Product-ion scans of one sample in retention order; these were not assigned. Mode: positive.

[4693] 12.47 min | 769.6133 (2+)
57.070: 342 / 67.054: 281 / 71.085: 340 / 81.070: 398 / 85.101: 270 / 91.054: 330 / 95.085: 484 / 109.101: 208 / 119.085: 211 / 133.101: 218 / 184.073: 596 / 341.304: 647 / 342.307: 599 / 628.536: 999

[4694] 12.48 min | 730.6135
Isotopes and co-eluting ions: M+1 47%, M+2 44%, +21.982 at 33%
86.096: 73 / 124.999: 37 / 184.073: 999 / 185.077: 35

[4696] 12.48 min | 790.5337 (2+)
86.096: 80 / 120.966: 121 / 125.000: 41 / 164.008: 132 / 184.073: 999 / 185.077: 139 / 341.303: 34 / 649.516: 143

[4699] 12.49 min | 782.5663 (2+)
67.054: 52 / 79.054: 39 / 81.070: 53 / 86.096: 170 / 95.085: 62 / 105.070: 42 / 146.981: 308 / 184.073: 999 / 185.077: 60 / 354.347: 52 / 355.353: 83 / 577.511: 56 / 599.499: 131 / 641.577: 125

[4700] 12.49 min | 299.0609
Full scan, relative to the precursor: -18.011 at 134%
73.047: 127 / 85.907: 47 / 91.057: 155 / 107.864: 49 / 124.025: 48 / 128.089: 47 / 140.158: 48 / 144.007: 52 / 261.148: 58 / 267.015: 64 / 268.996: 195 / 283.049: 433 / 285.027: 999 / 299.062: 270

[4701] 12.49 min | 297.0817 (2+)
266.998: 33 / 281.050: 107 / 283.030: 182 / 299.061: 999

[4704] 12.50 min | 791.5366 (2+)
86.096: 88 / 120.966: 60 / 164.008: 72 / 184.073: 999 / 185.076: 66 / 650.516: 76

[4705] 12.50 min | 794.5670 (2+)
67.054: 32 / 69.070: 30 / 81.070: 37 / 83.085: 35 / 86.096: 95 / 95.085: 51 / 120.966: 43 / 184.073: 999 / 185.077: 36 / 367.319: 60 / 653.543: 113

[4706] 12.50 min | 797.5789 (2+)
86.096: 94 / 124.999: 38 / 146.982: 53 / 184.073: 999 / 185.077: 46 / 656.558: 54

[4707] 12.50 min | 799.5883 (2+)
86.096: 108 / 124.999: 31 / 146.981: 76 / 184.073: 999 / 185.076: 43 / 658.567: 37

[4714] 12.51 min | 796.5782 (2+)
81.070: 30 / 86.096: 153 / 95.085: 35 / 125.000: 30 / 146.981: 176 / 184.073: 999 / 185.076: 65 / 591.535: 38 / 613.513: 73 / 655.552: 77

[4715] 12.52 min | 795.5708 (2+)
81.070: 35 / 86.096: 95 / 95.085: 53 / 120.966: 38 / 124.999: 32 / 146.982: 33 / 164.008: 36 / 184.073: 999 / 185.077: 59 / 368.323: 34 / 654.546: 101

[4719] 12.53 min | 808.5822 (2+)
67.054: 34 / 69.070: 44 / 81.070: 68 / 83.085: 56 / 86.096: 314 / 91.991: 36 / 95.085: 80 / 109.101: 53 / 121.101: 38 / 146.981: 999 / 184.073: 326 / 603.533: 170 / 625.515: 425 / 749.505: 84

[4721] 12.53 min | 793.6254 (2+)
86.096: 83 / 95.085: 32 / 120.966: 71 / 124.999: 37 / 146.981: 59 / 164.008: 94 / 184.073: 999 / 185.076: 81 / 186.078: 34 / 608.558: 106 / 652.525: 119

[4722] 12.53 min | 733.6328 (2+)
57.070: 37 / 67.054: 30 / 71.085: 33 / 81.070: 43 / 86.096: 73 / 95.085: 56 / 124.999: 33 / 184.073: 999 / 185.077: 41 / 592.536: 205

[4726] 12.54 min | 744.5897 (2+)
57.070: 45 / 67.054: 34 / 69.070: 37 / 71.085: 33 / 81.070: 65 / 83.085: 34 / 86.096: 84 / 95.085: 68 / 109.101: 39 / 125.000: 33 / 184.073: 999 / 603.533: 195

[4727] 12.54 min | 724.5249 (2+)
67.054: 43 / 69.070: 41 / 81.070: 49 / 83.085: 47 / 86.096: 70 / 95.085: 55 / 120.966: 212 / 121.101: 50 / 164.008: 193 / 184.073: 999 / 185.077: 107 / 279.267: 102 / 583.504: 40 / 681.480: 102

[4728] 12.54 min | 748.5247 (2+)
67.054: 119 / 69.070: 106 / 81.070: 174 / 83.085: 101 / 86.096: 118 / 93.070: 111 / 95.085: 165 / 120.966: 431 / 164.008: 402 / 184.073: 999 / 279.266: 141 / 465.239: 113 / 607.538: 236 / 705.479: 242

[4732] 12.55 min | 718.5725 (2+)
86.096: 65 / 184.073: 999

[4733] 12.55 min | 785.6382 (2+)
86.096: 92 / 125.000: 32 / 146.982: 56 / 184.073: 999 / 185.077: 36

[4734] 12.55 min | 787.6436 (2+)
86.096: 77 / 125.000: 34 / 184.073: 999 / 185.077: 95

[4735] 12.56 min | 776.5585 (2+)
86.096: 91 / 95.085: 30 / 125.000: 31 / 184.073: 999 / 185.077: 103 / 186.078: 37 / 387.289: 65

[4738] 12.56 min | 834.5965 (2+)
67.054: 73 / 71.073: 41 / 81.070: 57 / 86.096: 434 / 95.085: 114 / 121.101: 47 / 124.999: 41 / 146.981: 999 / 184.073: 833 / 207.998: 61 / 629.547: 138 / 651.528: 525 / 747.490: 53 / 775.519: 134

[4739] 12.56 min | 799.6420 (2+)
69.070: 36 / 81.070: 48 / 83.085: 33 / 86.096: 185 / 95.085: 50 / 109.101: 34 / 146.981: 360 / 184.073: 999 / 185.076: 54 / 594.543: 60 / 616.525: 150 / 658.562: 77 / 740.518: 43

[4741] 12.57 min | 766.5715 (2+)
67.054: 101 / 69.033: 97 / 69.070: 97 / 81.070: 113 / 83.085: 92 / 86.096: 397 / 95.085: 124 / 120.966: 143 / 146.981: 853 / 164.008: 174 / 184.073: 999 / 279.268: 168 / 625.514: 102 / 707.496: 294

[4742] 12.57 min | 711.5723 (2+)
69.070: 141 / 81.070: 108 / 83.085: 167 / 95.085: 138 / 97.101: 106 / 109.101: 97 / 121.101: 88 / 135.116: 79 / 272.303: 121 / 322.303: 463 / 342.299: 999 / 348.318: 144 / 370.280: 162 / 390.275: 122

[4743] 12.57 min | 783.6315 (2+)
86.096: 97 / 146.982: 50 / 184.073: 999 / 185.077: 44

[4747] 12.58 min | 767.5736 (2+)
55.054: 70 / 57.070: 74 / 67.054: 111 / 69.070: 64 / 81.070: 106 / 83.085: 64 / 86.096: 295 / 93.070: 69 / 95.086: 135 / 146.982: 603 / 164.008: 66 / 184.073: 999 / 279.268: 74 / 708.498: 166

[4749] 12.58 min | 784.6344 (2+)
86.096: 101 / 125.000: 36 / 146.981: 32 / 184.073: 999 / 185.077: 64

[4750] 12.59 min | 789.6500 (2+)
86.096: 74 / 125.000: 39 / 184.073: 999

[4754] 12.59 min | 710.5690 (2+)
57.070: 150 / 69.070: 164 / 81.070: 154 / 83.085: 244 / 95.085: 205 / 109.101: 138 / 266.285: 219 / 320.296: 187 / 321.300: 719 / 341.297: 165 / 342.299: 519 / 343.302: 326 / 347.315: 999 / 364.260: 159

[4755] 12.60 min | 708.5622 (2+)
57.070: 251 / 69.070: 349 / 83.085: 286 / 95.086: 220 / 97.101: 342 / 266.284: 242 / 316.284: 219 / 317.284: 255 / 319.293: 601 / 342.298: 535 / 343.301: 429 / 344.303: 425 / 345.308: 999 / 364.260: 251

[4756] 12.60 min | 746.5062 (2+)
86.096: 77 / 125.000: 39 / 167.979: 55 / 184.073: 999 / 185.077: 110 / 186.078: 37 / 746.505: 61

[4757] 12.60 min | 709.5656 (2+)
57.070: 129 / 67.054: 102 / 69.070: 154 / 81.070: 138 / 83.085: 162 / 95.085: 162 / 97.101: 134 / 184.073: 108 / 270.297: 167 / 320.296: 449 / 342.298: 999 / 345.309: 95 / 346.312: 219 / 368.271: 193

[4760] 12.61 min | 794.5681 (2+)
57.070: 40 / 67.054: 47 / 69.070: 48 / 79.054: 37 / 81.070: 59 / 86.096: 94 / 95.085: 60 / 97.101: 40 / 104.107: 93 / 125.000: 40 / 184.073: 999 / 367.319: 88 / 609.566: 43 / 653.547: 147

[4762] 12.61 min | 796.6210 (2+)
86.096: 161 / 95.085: 48 / 124.999: 42 / 146.981: 313 / 184.073: 999 / 591.532: 70 / 613.515: 134 / 655.548: 42 / 737.504: 37

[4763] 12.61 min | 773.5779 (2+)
57.070: 32 / 67.054: 62 / 69.070: 46 / 81.070: 57 / 83.085: 66 / 86.096: 86 / 95.085: 79 / 97.101: 38 / 109.101: 51 / 121.101: 36 / 125.000: 47 / 184.073: 999 / 185.077: 42 / 632.558: 235

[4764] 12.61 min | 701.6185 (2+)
95.085: 42 / 105.070: 206 / 117.070: 109 / 122.096: 45 / 131.085: 161 / 143.085: 45 / 145.101: 60 / 257.190: 40 / 339.289: 57 / 355.299: 112 / 367.298: 66 / 384.325: 999 / 401.352: 487 / 665.592: 93

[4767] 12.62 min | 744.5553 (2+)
86.096: 78 / 125.000: 32 / 184.073: 999

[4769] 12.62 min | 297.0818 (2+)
91.057: 32 / 266.998: 30 / 281.050: 105 / 283.030: 189 / 299.061: 999

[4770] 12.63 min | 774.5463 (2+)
86.096: 86 / 184.073: 999

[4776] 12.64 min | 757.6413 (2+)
67.054: 42 / 81.070: 41 / 86.096: 65 / 93.069: 31 / 95.085: 44 / 125.000: 35 / 184.073: 999 / 364.258: 38 / 394.321: 183

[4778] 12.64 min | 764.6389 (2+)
58.065: 44 / 67.054: 43 / 81.070: 51 / 86.096: 85 / 95.085: 38 / 124.999: 41 / 144.102: 79 / 184.073: 999 / 185.077: 138 / 236.149: 501 / 393.317: 41 / 482.382: 210 / 500.393: 508 / 764.637: 329

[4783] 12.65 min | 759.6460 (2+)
86.096: 70 / 125.000: 39 / 184.073: 999 / 618.550: 31

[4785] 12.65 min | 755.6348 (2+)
67.054: 70 / 69.070: 45 / 79.054: 51 / 81.070: 78 / 86.096: 82 / 91.054: 57 / 93.070: 56 / 95.085: 74 / 121.101: 54 / 184.073: 999 / 185.076: 42 / 266.283: 55 / 364.255: 65 / 392.314: 265

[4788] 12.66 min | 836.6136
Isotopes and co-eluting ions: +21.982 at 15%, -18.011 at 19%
86.096: 127 / 125.000: 39 / 146.981: 122 / 184.073: 999 / 653.535: 62

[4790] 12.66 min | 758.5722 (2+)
67.054: 30 / 69.070: 36 / 81.070: 54 / 83.085: 39 / 86.096: 68 / 95.085: 52 / 124.999: 34 / 184.073: 999 / 185.077: 92 / 394.322: 32 / 617.549: 168

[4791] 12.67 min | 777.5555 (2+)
67.054: 30 / 81.070: 39 / 86.096: 92 / 93.070: 36 / 120.966: 48 / 124.999: 31 / 164.008: 40 / 184.073: 999 / 385.273: 40 / 386.277: 48

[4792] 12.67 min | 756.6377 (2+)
67.054: 44 / 81.070: 47 / 86.096: 83 / 93.070: 32 / 95.085: 40 / 184.073: 999 / 185.077: 69 / 392.316: 62 / 393.319: 89

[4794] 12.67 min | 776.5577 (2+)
67.054: 316 / 79.054: 256 / 81.070: 245 / 91.054: 212 / 93.070: 297 / 95.085: 244 / 105.070: 146 / 107.085: 172 / 119.085: 176 / 184.073: 999 / 294.314: 266 / 385.272: 848 / 392.292: 291 / 635.566: 130

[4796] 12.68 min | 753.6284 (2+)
67.054: 68 / 79.054: 34 / 81.070: 90 / 86.096: 73 / 93.070: 69 / 95.085: 65 / 120.966: 35 / 121.101: 34 / 135.117: 33 / 184.073: 999 / 363.287: 35 / 364.291: 35 / 389.304: 71 / 390.312: 84

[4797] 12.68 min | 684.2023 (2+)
73.047: 257 / 91.057: 486 / 149.045: 96 / 167.055: 284 / 221.084: 64 / 225.042: 275 / 239.094: 319 / 285.008: 217 / 299.061: 204 / 341.017: 70 / 355.068: 268 / 359.027: 999 / 418.993: 107 / 429.087: 177

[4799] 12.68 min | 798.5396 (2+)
67.054: 73 / 81.070: 81 / 83.085: 65 / 86.096: 113 / 120.966: 503 / 146.981: 104 / 164.008: 413 / 176.992: 80 / 184.073: 999 / 185.076: 72 / 307.298: 118 / 487.221: 121 / 657.519: 241 / 755.495: 205

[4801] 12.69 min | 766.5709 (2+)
67.054: 50 / 69.033: 59 / 69.070: 62 / 81.070: 53 / 86.096: 229 / 95.085: 68 / 146.981: 414 / 184.073: 999 / 185.077: 107 / 236.149: 106 / 237.152: 56 / 279.267: 89 / 501.397: 66 / 707.499: 133

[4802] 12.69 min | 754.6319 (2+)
67.054: 41 / 81.070: 47 / 86.096: 72 / 93.070: 42 / 95.085: 31 / 120.966: 31 / 164.008: 32 / 184.073: 999 / 185.077: 75 / 391.312: 66

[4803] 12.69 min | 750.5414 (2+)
86.096: 67 / 120.966: 45 / 124.999: 34 / 164.008: 37 / 184.073: 999 / 185.077: 141

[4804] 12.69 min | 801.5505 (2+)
86.096: 83 / 120.966: 82 / 125.000: 34 / 164.008: 65 / 184.073: 999 / 185.077: 118 / 660.530: 51 / 758.503: 32

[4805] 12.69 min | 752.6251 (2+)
67.054: 188 / 79.054: 132 / 81.070: 198 / 91.054: 121 / 93.070: 158 / 95.085: 205 / 105.070: 99 / 107.085: 123 / 121.101: 123 / 184.073: 999 / 185.077: 108 / 361.272: 124 / 363.288: 150 / 389.304: 289

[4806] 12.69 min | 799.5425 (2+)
57.070: 50 / 67.054: 48 / 81.070: 73 / 86.096: 161 / 93.070: 58 / 95.085: 93 / 120.966: 295 / 146.981: 207 / 164.008: 201 / 184.073: 999 / 616.527: 65 / 658.520: 188 / 756.500: 128 / 799.531: 51

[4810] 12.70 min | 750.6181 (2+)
86.096: 73 / 120.966: 65 / 125.000: 34 / 164.008: 56 / 184.073: 999 / 185.077: 133

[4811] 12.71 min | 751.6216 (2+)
86.096: 82 / 120.966: 62 / 164.008: 48 / 184.073: 999 / 185.076: 104 / 186.077: 45

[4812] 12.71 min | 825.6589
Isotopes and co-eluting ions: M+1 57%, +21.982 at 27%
86.096: 140 / 125.000: 50 / 146.981: 141 / 184.073: 999 / 185.077: 45 / 642.539: 62

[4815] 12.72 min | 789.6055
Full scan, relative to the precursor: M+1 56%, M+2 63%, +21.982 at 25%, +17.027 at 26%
86.096: 103 / 125.000: 34 / 184.073: 999 / 388.282: 83 / 402.326: 31

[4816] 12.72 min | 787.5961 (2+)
67.054: 32 / 79.054: 37 / 81.070: 31 / 86.096: 118 / 91.054: 34 / 93.070: 32 / 125.000: 33 / 146.981: 94 / 184.073: 999 / 185.077: 92 / 302.342: 41 / 388.282: 127 / 400.316: 35 / 700.557: 46

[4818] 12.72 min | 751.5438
86.096: 68 / 120.966: 99 / 124.999: 35 / 164.008: 70 / 184.073: 999 / 185.077: 124 / 186.077: 44

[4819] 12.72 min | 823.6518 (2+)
86.096: 110 / 125.000: 37 / 146.981: 98 / 167.979: 38 / 184.073: 999 / 185.076: 49 / 640.539: 33

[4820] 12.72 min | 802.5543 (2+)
86.096: 96 / 120.966: 86 / 146.982: 36 / 164.008: 61 / 184.073: 999 / 185.076: 87 / 661.528: 43 / 759.508: 44

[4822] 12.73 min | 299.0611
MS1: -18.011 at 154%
57.070: 89 / 73.046: 129 / 74.037: 70 / 91.057: 136 / 91.999: 150 / 196.825: 90 / 227.039: 90 / 263.908: 85 / 267.016: 98 / 268.996: 182 / 280.162: 87 / 283.049: 422 / 285.028: 999 / 299.062: 485

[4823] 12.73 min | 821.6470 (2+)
86.096: 103 / 125.000: 35 / 167.980: 36 / 184.073: 999 / 185.077: 59

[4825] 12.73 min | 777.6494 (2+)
67.054: 86 / 79.054: 61 / 81.070: 65 / 86.096: 83 / 91.054: 71 / 93.070: 88 / 95.085: 60 / 120.966: 52 / 131.085: 45 / 184.073: 999 / 294.315: 52 / 385.272: 137 / 386.276: 155 / 392.293: 54

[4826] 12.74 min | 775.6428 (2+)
86.096: 79 / 120.966: 36 / 124.999: 30 / 164.008: 31 / 184.073: 999 / 185.077: 46

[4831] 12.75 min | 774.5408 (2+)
86.096: 73 / 120.966: 128 / 124.999: 36 / 164.008: 96 / 184.073: 999 / 185.077: 81 / 633.516: 65 / 731.498: 58

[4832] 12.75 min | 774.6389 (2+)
86.096: 80 / 120.966: 140 / 125.000: 33 / 164.008: 86 / 184.073: 999 / 185.077: 79 / 463.223: 34 / 633.516: 59 / 731.497: 61

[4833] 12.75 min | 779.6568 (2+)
67.054: 69 / 79.054: 71 / 81.070: 93 / 86.096: 98 / 91.054: 81 / 93.070: 78 / 95.085: 61 / 105.070: 68 / 131.086: 54 / 184.073: 999 / 185.076: 52 / 294.315: 93 / 388.283: 333 / 392.292: 114

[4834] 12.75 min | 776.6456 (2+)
67.054: 127 / 79.054: 105 / 81.070: 124 / 91.054: 118 / 93.070: 139 / 95.085: 87 / 105.070: 88 / 119.086: 78 / 184.073: 999 / 185.076: 107 / 294.315: 138 / 307.298: 79 / 385.273: 479 / 392.292: 155

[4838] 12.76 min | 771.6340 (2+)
86.096: 100 / 184.073: 999 / 185.077: 59 / 630.550: 34

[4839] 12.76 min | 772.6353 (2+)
86.096: 77 / 184.073: 999 / 185.077: 70

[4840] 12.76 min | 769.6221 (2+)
86.096: 99 / 124.999: 31 / 146.981: 32 / 184.073: 999 / 185.077: 57

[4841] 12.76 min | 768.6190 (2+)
57.070: 47 / 71.085: 54 / 85.101: 35 / 86.096: 121 / 146.982: 76 / 184.073: 999 / 185.077: 90 / 563.538: 36 / 709.513: 42

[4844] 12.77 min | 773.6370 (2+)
86.096: 68 / 124.999: 31 / 184.073: 999 / 185.076: 46

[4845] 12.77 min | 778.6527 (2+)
67.054: 40 / 81.070: 31 / 86.096: 77 / 95.085: 36 / 120.966: 94 / 124.999: 32 / 164.008: 81 / 184.073: 999 / 185.077: 119 / 389.305: 40 / 637.535: 47 / 735.511: 38

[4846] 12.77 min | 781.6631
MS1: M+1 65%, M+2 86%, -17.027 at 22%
67.054: 31 / 71.085: 36 / 86.096: 97 / 93.069: 33 / 124.999: 36 / 184.073: 999 / 185.076: 45 / 388.284: 43 / 392.314: 53

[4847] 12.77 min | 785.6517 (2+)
86.096: 85 / 124.999: 31 / 146.981: 35 / 184.073: 999

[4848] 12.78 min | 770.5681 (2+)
86.096: 81 / 125.000: 32 / 184.073: 999 / 629.548: 46

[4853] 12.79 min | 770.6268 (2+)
86.096: 78 / 125.000: 31 / 184.073: 999 / 629.548: 42

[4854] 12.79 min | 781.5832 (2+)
57.070: 37 / 71.085: 59 / 85.101: 36 / 86.096: 92 / 125.000: 30 / 184.073: 999 / 185.076: 42 / 392.315: 34

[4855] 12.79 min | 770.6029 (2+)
86.096: 84 / 124.999: 33 / 184.073: 999 / 629.547: 48

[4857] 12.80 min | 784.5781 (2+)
57.070: 35 / 71.085: 30 / 86.096: 161 / 120.966: 32 / 125.000: 35 / 146.981: 235 / 184.073: 999 / 185.077: 98 / 579.532: 51 / 601.514: 75 / 725.510: 33

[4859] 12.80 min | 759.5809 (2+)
67.054: 82 / 79.054: 44 / 81.070: 71 / 86.096: 84 / 91.054: 61 / 93.070: 67 / 95.085: 57 / 119.085: 42 / 184.073: 999 / 203.178: 51 / 298.328: 61 / 364.283: 96 / 396.303: 75 / 618.548: 49

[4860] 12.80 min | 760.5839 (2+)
86.096: 71 / 124.999: 31 / 184.073: 999 / 185.076: 41

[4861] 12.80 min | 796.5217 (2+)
57.070: 30 / 81.070: 32 / 86.096: 140 / 124.937: 98 / 146.981: 177 / 167.979: 265 / 184.073: 999 / 185.076: 69 / 185.990: 92 / 226.021: 30 / 613.549: 43 / 655.561: 68 / 796.518: 227

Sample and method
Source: Homo sapiens
Acquired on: Thermo Q Exactive Orbitrap
Preparation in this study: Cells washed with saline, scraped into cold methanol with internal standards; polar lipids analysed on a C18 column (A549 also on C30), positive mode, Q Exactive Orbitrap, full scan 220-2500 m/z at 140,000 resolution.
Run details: material: lung cancer cells; strain: A549; genotype: wild type; method: reversed phase C18, positive mode; time: 24 hours
Data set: Compare lipid homeostasis in two distinct non-small cell lung cancer cell lines
Accession: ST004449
